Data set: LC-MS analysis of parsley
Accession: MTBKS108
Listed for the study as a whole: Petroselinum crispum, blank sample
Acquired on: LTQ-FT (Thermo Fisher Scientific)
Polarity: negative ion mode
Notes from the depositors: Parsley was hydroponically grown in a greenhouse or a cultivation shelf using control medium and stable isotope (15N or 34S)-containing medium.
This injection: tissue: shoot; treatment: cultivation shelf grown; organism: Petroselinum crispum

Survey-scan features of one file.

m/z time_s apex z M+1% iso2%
364.0882 847 4.3e4 - - -
689.1175 847 3.7e4 1 23 -
304.9915 850 7.1e4 1 7 -
530.1726 850 2.5e4 - - -
225.0613 852 2.4e4 - - -
227.0773 856 2.9e4 - - -
510.1033 858 3.8e4 1 14 -
337.0410 860 8.4e4 1 10 -
887.2514 860 3.4e4 1 42 13
614.1670 863 2.2e4 - - -
1029.1020 865 4.9e4 1 34 18
686.9848 865 4.8e4 1 28 -
891.0116 865 3.6e4 1 29 -
991.1461 865 3.5e4 1 49 -
621.0343 865 3.0e4 1 25 -
1129.2362 865 2.8e4 1 45 31
573.1671 867 9.3e4 1 20 -
825.0736 867 2.3e4 1 40 -
203.0178 867 2.1e4 - - -
374.9969 870 8.2e4 1 12 -
759.1234 872 2.7e4 1 28 -
717.1126 872 2.1e4 1 32 -
445.1197 874 2.3e4 1 13 -
476.1334 879 8.0e4 - - -
515.1251 879 7.2e4 1 21 -
517.1407 879 5.4e4 1 16 -
415.1454 879 2.2e4 1 21 -
304.9915 881 4.4e4 1 6 8
253.0929 883 3.6e4 - - -
362.9968 887 4.3e4 1 10 -
439.0760 887 3.0e4 - - -
1105.2344 892 2.2e4 1 43 27
367.0515 894 2.9e4 1 13 -
880.9673 897 3.4e4 1 32 -
993.1012 897 2.9e4 1 38 -
423.0004 897 2.8e4 - - -
652.9821 897 2.1e4 - - -
407.0045 901 3.4e4 - - -
254.0962 901 2.2e4 - - -
627.9846 906 3.9e4 - - -
435.9579 906 2.4e4 - - -
534.1389 908 6.3e4 1 23 -
628.9927 908 6.2e4 1 21 5
651.9881 917 3.0e4 - - -
253.0899 926 2.8e4 - - -
362.9968 937 5.0e4 - - -
309.0461 951 3.7e4 - - -
476.1333 955 4.6e4 - - -
254.0965 962 2.3e4 1 20 -
503.1616 971 2.9e4 - - -
309.0460 978 4.6e4 - - -
304.9914 992 6.6e4 1 7 6
476.9687 992 2.6e4 1 16 17
454.9761 992 2.3e4 1 12 10
253.0928 1030 1.0e5 - - -
685.1824 1049 2.3e4 1 29 -
517.1406 1071 5.0e4 1 20 -
351.0566 1073 2.6e4 1 13 -
253.0928 1078 1.2e5 - - -
253.0928 1103 1.1e5 - - -
661.1823 1110 5.0e4 - - -
253.0928 1144 9.5e4 - - -
387.1140 1146 7.6e4 1 14 -
253.0928 1188 8.3e4 - - -
385.1349 1193 2.7e4 - - -
653.1390 1205 1.2e5 - - -
605.1934 1205 8.6e4 - - -
662.1015 1205 4.0e4 - - -
346.0558 1205 3.9e4 - - -
313.1140 1205 2.9e4 - - -
475.1668 1205 2.2e4 - - -
811.1992 1207 9.4e4 1 28 -
538.0826 1207 7.9e4 1 15 -
529.1045 1207 6.4e4 1 14 -
797.2198 1207 3.9e4 1 38 -
854.1284 1209 1.0e5 - - -
407.0465 1209 9.7e4 - - -
619.1358 1209 3.2e4 - - -
633.1152 1209 3.2e4 - - -
203.0193 1209 2.1e4 - - -
499.1301 1212 3.6e4 1 14 -
487.1303 1212 3.1e4 1 18 -
421.0023 1214 9.3e4 1 13 7
853.2098 1214 3.5e4 1 39 11
627.9848 1214 3.2e4 1 64 17
613.0289 1214 3.1e4 1 24 -
295.1031 1214 3.0e4 1 11 -
435.9580 1214 2.3e4 - - -
533.1356 1216 3.4e4 1 23 -
283.1031 1225 5.5e4 1 12 3
661.1829 1237 6.5e4 - - -
469.1561 1242 3.8e4 1 19 -
544.2247 1256 3.1e4 1 36 -
725.2352 1258 2.6e4 1 27 -
591.2140 1265 4.2e4 1 19 -
612.6507 1267 2.1e4 - - -
519.2147 1269 2.4e4 1 27 -
647.2346 1269 2.2e4 - - -
336.1299 1271 8.1e4 1 14 -
387.1142 1271 5.5e4 - - -
313.1141 1271 4.0e4 1 12 -
514.1775 1271 3.1e4 - - -
843.1051 1271 2.6e4 - - -
614.7443 1271 2.3e4 - - -
254.0963 1274 1.2e5 1 6 -
352.1610 1274 4.7e4 1 15 -
517.7204 1274 2.4e4 - - -
562.9556 1274 2.4e4 - - -
962.2559 1274 2.3e4 - - -
964.8364 1274 2.3e4 - - -
561.2010 1276 2.8e4 - - -
484.2037 1278 4.3e4 1 17 -
402.1253 1283 5.5e4 1 16 -
531.1931 1283 2.4e4 1 21 -
375.1063 1285 3.8e4 1 15 27
469.0964 1287 5.2e4 1 15 -
727.2297 1287 4.2e4 1 30 -
471.1718 1289 6.3e4 1 23 -
725.2719 1289 3.3e4 - - -
474.1544 1296 2.4e4 - - -
519.1388 1308 2.8e4 1 25 -
429.1249 1312 2.1e4 - - -
488.1702 1323 2.5e4 1 16 -
526.1778 1338 4.4e4 1 25 5
487.1666 1379 9.1e4 1 19 2
297.1189 1386 9.6e4 1 14 2
369.1401 1386 2.3e4 1 18 -
755.2824 1417 2.4e4 1 26 8
369.1401 1420 1.0e5 1 15 -
785.2925 1420 8.9e4 1 33 8
503.1619 1420 6.7e4 1 17 -
503.1981 1424 8.7e4 1 18 3
473.1874 1427 2.7e4 1 18 -
455.1403 1449 3.2e4 1 20 4
485.1510 1452 3.0e4 1 23 -
685.1824 1461 7.7e4 1 26 6
645.1881 1469 2.5e4 1 29 -
647.2035 1481 9.7e4 1 26 6
297.1190 1481 5.2e4 1 12 -
415.1456 1486 9.7e4 1 16 -
479.0912 1486 2.8e4 1 16 -
531.1929 1486 2.2e4 - - -
755.2822 1487 2.7e4 - - -
387.0934 1487 2.1e4 - - -
469.0965 1489 4.3e4 - - -
385.1274 1489 2.7e4 1 23 -
375.1063 1491 6.8e4 1 17 33
487.1669 1491 6.1e4 1 13 -
457.1562 1491 5.0e4 1 21 -
669.2250 1491 4.9e4 1 30 -
843.1051 1491 3.8e4 - - -
964.8361 1491 3.8e4 - - -
605.2301 1491 3.5e4 1 24 -
519.2146 1491 3.5e4 1 31 -
517.7206 1491 3.5e4 - - -
962.2562 1491 3.3e4 - - -
967.4299 1491 3.2e4 - - -
562.0761 1491 3.2e4 - - -
614.2037 1491 3.1e4 - - -
516.9768 1491 3.0e4 - - -
690.9779 1491 2.6e4 - - -
677.0264 1491 2.5e4 - - -
560.3256 1491 2.4e4 - - -
437.1065 1491 2.4e4 - - -
679.2668 1491 2.3e4 1 31 -
427.1456 1491 2.3e4 - - -
552.7853 1491 2.2e4 - - -
777.7573 1491 2.2e4 2 74 -
675.7551 1491 2.1e4 - - -
402.1253 1493 1.2e5 1 13 -
1077.4105 1493 9.1e4 2 101 -
1247.4815 1493 5.8e4 2 124 -
947.8267 1493 4.2e4 2 98 -
562.9554 1493 3.8e4 - - -
429.1250 1493 3.6e4 1 21 -
732.1772 1493 3.5e4 1 33 -
614.7440 1493 3.3e4 - - -
750.2104 1493 3.0e4 - - -
612.6507 1493 3.0e4 - - -
747.0954 1493 2.8e4 - - -
748.6498 1493 2.6e4 - - -
959.6899 1493 2.5e4 - - -
561.1996 1493 2.5e4 - - -
1124.1283 1493 2.4e4 - - -
481.1369 1493 2.3e4 - - -
207.0875 1493 2.1e4 - - -
1120.6279 1495 2.7e4 - - -
424.1459 1495 2.6e4 - - -
1127.6512 1495 2.2e4 - - -
487.2033 1495 2.2e4 - - -
1001.3208 1497 2.6e4 - - -
545.2090 1497 2.4e4 - - -
614.1897 1497 2.2e4 - - -
649.2558 1497 2.2e4 1 35 -
421.1350 1506 3.3e4 1 22 -
737.2712 1513 2.8e4 1 36 12
591.2138 1515 6.6e4 - - -
547.1880 1515 3.2e4 1 22 -
693.2451 1520 1.0e5 1 29 6
531.1566 1520 2.6e4 - - -
